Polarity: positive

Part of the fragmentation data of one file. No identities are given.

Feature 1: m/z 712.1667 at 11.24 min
strong (>30%): 210.015
medium (5-30%): 525.144 712.159
weak (<5%): 146.012 525.061 545.086 677.133

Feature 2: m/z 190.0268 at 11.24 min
strong (>30%): 100.054 109.067 85.065 69.031 159.085

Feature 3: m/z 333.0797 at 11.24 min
strong (>30%): 98.984 333.076 168.043 207.021
medium (5-30%): 57.036 97.099 125.054 161.143 176.998 252.014 316.372

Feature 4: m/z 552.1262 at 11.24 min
strong (>30%): 210.017 365.097
weak (<5%): 146.016 355.068 297.047 552.121 127.041 245.060 377.149

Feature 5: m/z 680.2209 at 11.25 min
strong (>30%): 663.449 115.037 305.088
medium (5-30%): 85.025 143.038 447.083 261.064 277.102 438.132 463.807 538.908 565.587 635.157

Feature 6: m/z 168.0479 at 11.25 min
strong (>30%): 56.049 74.023
medium (5-30%): 77.022 74.061 102.054 45.033 96.069 97.075
weak (<5%): 95.060 124.089 63.004 65.006 71.062 84.041 98.098 109.042 151.011 151.028 89.038

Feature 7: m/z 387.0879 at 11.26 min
strong (>30%): 59.061
medium (5-30%): 104.988 135.002 46.069 104.998 165.009 370.110 90.054 129.057 154.056 351.154

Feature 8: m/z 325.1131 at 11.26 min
strong (>30%): 59.057 122.068 42.038 99.072 137.008 144.926 191.143

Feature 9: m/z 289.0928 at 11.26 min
strong (>30%): 83.085 154.065 200.065 72.045 104.992 247.040

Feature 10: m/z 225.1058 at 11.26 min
strong (>30%): 60.055 105.034 148.056 73.026 82.998 112.048 162.082
medium (5-30%): 93.058 110.067 135.059 135.070 147.044 57.074 154.014 180.148

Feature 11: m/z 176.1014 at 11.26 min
strong (>30%): 118.087 71.051
medium (5-30%): 60.055 58.065 158.055 99.047 111.985 134.072

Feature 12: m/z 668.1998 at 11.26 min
strong (>30%): 166.049
medium (5-30%): 72.078 149.022 623.172 298.175 399.199 482.004

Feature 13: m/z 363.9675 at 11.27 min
strong (>30%): 275.070
medium (5-30%): 185.043 185.026
weak (<5%): 113.016 163.069 181.086 347.112 90.058 136.079 218.148 255.110 280.836

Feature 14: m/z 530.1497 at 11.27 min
strong (>30%): 365.108
medium (5-30%): 203.052
weak (<5%): 185.037 59.061 188.028

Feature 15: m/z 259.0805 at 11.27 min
strong (>30%): 138.092 70.064 96.046 135.093
medium (5-30%): 182.078 137.108 72.079 68.050 112.085
weak (<5%): 84.046 85.029 114.104 163.086 181.103 116.073 158.092 86.059 136.078 153.102 179.081 200.088 57.033 59.059 97.074 102.049 197.141

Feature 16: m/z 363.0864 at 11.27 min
strong (>30%): 363.088
medium (5-30%): 185.039 201.031 44.012 120.006 180.108 196.056 300.164

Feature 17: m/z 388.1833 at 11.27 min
strong (>30%): 129.052 111.043
medium (5-30%): 46.066 101.057 71.085 57.069
weak (<5%): 147.062 133.086 43.058 55.055 127.040 60.057 86.093 371.204

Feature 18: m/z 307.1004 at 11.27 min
strong (>30%): 59.060
medium (5-30%): 130.032 163.036 202.037 71.087 84.063 154.061 290.083

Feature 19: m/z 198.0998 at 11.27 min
strong (>30%): 95.061 60.075 107.080 112.059
medium (5-30%): 82.042 91.052 146.053

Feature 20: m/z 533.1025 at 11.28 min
strong (>30%): 365.105 190.992
medium (5-30%): 289.029 366.092 179.063 278.030 362.967 515.227

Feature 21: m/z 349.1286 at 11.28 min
strong (>30%): 187.075 169.069
medium (5-30%): 187.069 90.054 109.097 152.062 199.107 298.113

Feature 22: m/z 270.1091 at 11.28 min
strong (>30%): 95.060 190.096
medium (5-30%): 110.067 138.097 162.100 180.114 83.063 110.057 124.054 138.022 178.088 207.074 46.037 81.045 89.062 98.082 118.119 149.078 235.074

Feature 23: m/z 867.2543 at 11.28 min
strong (>30%): 365.098 525.142
weak (<5%): 523.436 500.980 858.412

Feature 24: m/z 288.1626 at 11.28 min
strong (>30%): 70.067 116.068 84.081 118.121 119.088 158.094
medium (5-30%): 67.060 77.040 85.101 97.051 112.083 114.063 57.036 99.074 110.026 126.094 153.083 181.993

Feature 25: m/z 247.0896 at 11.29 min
strong (>30%): 70.063 136.061
medium (5-30%): 100.074 71.065
weak (<5%): 59.046 86.092 148.056 184.100 115.045 132.045 157.126 201.089

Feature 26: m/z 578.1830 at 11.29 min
strong (>30%): 76.037 161.041 127.041 305.089 569.321 365.096
medium (5-30%): 145.043 291.982 443.130 560.250

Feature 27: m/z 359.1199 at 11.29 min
strong (>30%): 191.041
medium (5-30%): 342.084 128.952
weak (<5%): 87.050 140.987 341.099 44.056 189.041

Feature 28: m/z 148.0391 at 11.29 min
strong (>30%): 74.004
medium (5-30%): 46.992 72.047
weak (<5%): 60.045 88.018 101.018 42.035 70.025 81.939 103.934

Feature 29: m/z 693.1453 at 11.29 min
strong (>30%): 191.037
medium (5-30%): 525.141
weak (<5%): 270.981 348.067 513.169 551.076 691.244

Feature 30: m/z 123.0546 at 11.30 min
strong (>30%): 42.032
medium (5-30%): 41.025 80.051 78.034
weak (<5%): 82.051
